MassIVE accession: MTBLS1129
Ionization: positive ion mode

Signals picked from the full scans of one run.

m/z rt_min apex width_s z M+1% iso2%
478.291 5.88 1.3e4 3 - - -
267.143 5.88 5.9e3 5 2 22 -
502.291 5.90 2.2e4 3 1 29 -
361.272 5.90 7.8e3 4 1 26 -
279.647 5.91 2.6e4 3 2 27 -
542.317 5.91 8.4e3 3 - - -
604.291 5.91 4.9e3 3 1 36 -
442.353 5.91 1.3e4 3 1 24 -
291.646 5.92 7.5e3 3 2 32 -
544.339 5.92 2.3e4 3 1 27 6
291.196 5.93 7.1e3 3 - - -
272.936 5.93 8.2e3 2 - - -
429.403 5.93 6.5e3 3 1 26 -
165.047 5.93 5.2e3 12 - - -
255.945 5.94 1.1e4 8 - - -
385.378 5.94 5.6e3 3 1 28 -
125.085 5.95 4.8e3 9 - - -
282.903 5.95 4.4e3 7 - - -
398.326 5.96 2.5e4 4 1 22 -
260.641 5.96 1.0e4 3 - - -
261.137 5.96 4.2e3 3 - - -
526.292 5.97 2.6e4 3 1 25 8
126.989 5.97 4.9e3 6 - - -
303.646 5.98 9.3e3 3 2 41 -
237.002 5.98 4.4e3 4 - - -
568.337 5.99 3.0e4 3 1 28 -
524.276 5.99 8.5e3 3 - - -
61.008 5.99 8.2e3 122 - - -
540.240 5.99 7.2e3 3 1 23 -
314.304 5.99 5.4e3 3 - - -
473.197 5.99 2.1e4 4 1 21 5
258.623 5.99 1.6e4 3 2 27 -
500.272 5.99 1.5e4 3 1 27 -
516.239 5.99 1.2e4 3 1 27 -
337.273 5.99 1.0e4 4 - - -
497.198 5.99 1.0e4 3 - - -
460.278 5.99 9.5e3 3 1 23 -
478.518 5.99 4.1e3 2 - - -
479.188 6.00 1.0e4 4 - - -
455.184 6.00 6.1e3 3 - - -
